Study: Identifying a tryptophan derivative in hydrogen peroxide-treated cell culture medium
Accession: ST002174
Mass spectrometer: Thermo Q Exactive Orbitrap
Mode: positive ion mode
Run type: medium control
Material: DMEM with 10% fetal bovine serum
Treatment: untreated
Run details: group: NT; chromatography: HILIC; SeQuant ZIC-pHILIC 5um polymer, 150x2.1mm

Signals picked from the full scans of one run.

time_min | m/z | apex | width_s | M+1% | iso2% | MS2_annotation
13.50 | 309.165 | 1.5e6 | 14 | 10 | 1 | C12H25N2O7+
13.50 | 178.047 | 5.8e5 | 11 | 3 | - |
13.50 | 427.094 | 5.5e5 | 13 | - | - |
13.53 | 428.091 | 7.2e5 | 12 | - | - |
13.66 | 104.088 | 5.5e5 | 9 | - | - |
13.70 | 104.107 | 4.0e7 | 24 | 0 | - |
13.70 | 105.110 | 2.4e6 | 23 | 2 | - |
13.99 | 242.641 | 5.4e5 | 15 | 18 | - |
14.06 | 212.095 | 1.6e7 | 54 | 7 | 1 |
14.08 | 171.112 | 8.4e5 | 137 | 8 | - |
14.11 | 307.581 | 1.7e7 | 13 | - | - |
14.11 | 308.080 | 1.7e7 | 13 | 43 | - |
14.11 | 614.156 | 1.2e7 | 13 | - | - |
14.11 | 615.153 | 1.1e7 | 12 | 33 | 6 |
14.11 | 307.083 | 6.0e6 | 13 | - | - |
14.11 | 613.158 | 4.0e6 | 13 | - | - |
14.11 | 312.099 | 1.6e6 | 13 | 2 | - |
14.11 | 623.192 | 8.8e5 | 12 | 12 | 9 |
14.11 | 311.095 | 8.4e5 | 13 | 23 | - |
14.11 | 621.185 | 5.1e5 | 13 | 27 | - |
14.14 | 309.078 | 7.6e5 | 12 | 3 | - |
14.21 | 214.090 | 5.8e5 | 54 | - | - |
14.60 | 248.021 | 5.8e5 | 12 | - | - |
14.63 | 133.028 | 1.1e6 | 12 | - | - |
14.74 | 104.107 | 4.2e6 | 22 | 5 | - |
15.20 | 165.088 | 4.8e5 | 107 | - | - |
15.31 | 156.077 | 1.1e6 | 123 | - | - |
15.31 | 104.071 | 6.9e5 | 246 | - | - |
15.47 | 306.075 | 6.3e5 | 11 | 8 | 13 |
15.50 | 307.072 | 8.6e5 | 11 | 7 | 3 |
16.05 | 203.150 | 6.8e5 | 21 | 5 | - |
16.28 | 100.112 | 8.5e5 | 50 | - | - |
17.35 | 133.097 | 6.9e6 | 32 | 5 | 4 |
17.35 | 116.071 | 5.3e6 | 32 | - | - |
17.35 | 115.087 | 1.2e6 | 32 | - | - |
17.37 | 134.094 | 5.7e5 | 29 | 3 | 2 |
17.92 | 161.128 | 4.1e6 | 25 | 6 | 2 | C7H17N2O2+
17.92 | 144.102 | 9.5e5 | 24 | 4 | - |
18.02 | 251.159 | 1.0e6 | 19 | 8 | 5 |
18.09 | 246.181 | 1.0e6 | 22 | 9 | - | C11H24N3O3+
18.20 | 164.067 | 5.7e5 | 566 | - | - |
18.46 | 234.076 | 6.6e5 | 95 | - | - |
18.92 | 147.112 | 3.6e7 | 27 | 7 | - |
18.92 | 130.086 | 1.2e7 | 27 | 6 | - |
18.92 | 84.081 | 3.0e6 | 28 | - | - |
18.92 | 169.094 | 1.6e6 | 27 | 4 | - |
18.92 | 358.199 | 1.2e6 | 24 | 12 | 4 |
18.92 | 191.102 | 9.1e5 | 21 | 5 | - | C7H15N2O4+
18.92 | 129.102 | 4.9e5 | 27 | - | - |
18.94 | 90.095 | 7.7e5 | 27 | - | - |
18.99 | 155.127 | 6.3e6 | 27 | - | - |
18.99 | 137.103 | 1.7e6 | 27 | - | - |
19.85 | 175.076 | 5.5e5 | 9 | - | - |
19.96 | 175.118 | 5.7e7 | 36 | 7 | - |
19.96 | 176.116 | 7.3e5 | 32 | 5 | - |
20.04 | 184.124 | 1.3e6 | 33 | - | - |
20.07 | 185.127 | 3.0e7 | 34 | - | - |
20.07 | 175.076 | 5.5e5 | 14 | 7 | - |
20.11 | 123.040 | 1.2e6 | 564 | - | - |
20.11 | 97.992 | 7.0e5 | 542 | - | - |
20.37 | 139.018 | 1.2e6 | 562 | - | - |
23.25 | 143.039 | 5.8e5 | 211 | - | - |
23.32 | 234.076 | 9.1e5 | 212 | 6 | - |
24.19 | 128.926 | 9.3e5 | 9 | - | - |
24.35 | 128.927 | 2.4e6 | 10 | - | - |
24.46 | 621.855 | 1.2e6 | 40 | - | - |
24.46 | 129.033 | 7.2e5 | 30 | - | - |
24.46 | 612.837 | 5.6e5 | 32 | - | - |
24.49 | 610.864 | 5.2e6 | 39 | - | - |
24.49 | 128.926 | 2.4e6 | 6 | - | - |
24.49 | 314.902 | 1.6e6 | 40 | - | - |
24.49 | 579.864 | 7.2e5 | 40 | - | - |
24.53 | 508.845 | 2.4e6 | 32 | - | - |
24.53 | 530.827 | 1.8e6 | 28 | - | - |
24.53 | 738.810 | 1.7e6 | 28 | 12 | - |
24.53 | 822.792 | 1.5e6 | 28 | 11 | - |
24.53 | 926.783 | 1.3e6 | 26 | 19 | - |
24.53 | 420.866 | 9.8e5 | 30 | - | - |
24.53 | 236.921 | 5.9e5 | 42 | - | - |
24.53 | 782.774 | 5.1e5 | 28 | 14 | - |
24.53 | 864.782 | 4.8e5 | 25 | - | - |
24.56 | 274.909 | 3.9e7 | 40 | 2 | - |
24.56 | 340.881 | 1.9e7 | 40 | - | - |
24.56 | 380.873 | 1.0e7 | 37 | - | - |
24.56 | 548.864 | 9.0e6 | 32 | - | - |
24.56 | 486.863 | 7.8e6 | 35 | 6 | 3 |
24.56 | 446.845 | 7.5e6 | 32 | 5 | - |
24.56 | 632.846 | 7.3e6 | 32 | 9 | 4 |
24.56 | 716.828 | 6.7e6 | 28 | 9 | 4 |
24.56 | 570.845 | 4.8e6 | 28 | - | - |
24.56 | 800.810 | 4.7e6 | 28 | 12 | 4 |
24.56 | 208.938 | 4.6e6 | 45 | - | - |
24.56 | 884.792 | 3.4e6 | 28 | 14 | 5 |
24.56 | 778.828 | 3.3e6 | 30 | 11 | 6 |
24.56 | 552.809 | 3.2e6 | 28 | 7 | 3 |
24.56 | 674.837 | 1.9e6 | 32 | - | - |
24.56 | 592.827 | 1.9e6 | 28 | 9 | 4 |
24.56 | 758.819 | 1.9e6 | 28 | 14 | - |
24.56 | 676.810 | 1.8e6 | 28 | 10 | 5 |
24.56 | 968.774 | 1.7e6 | 28 | 17 | 6 |
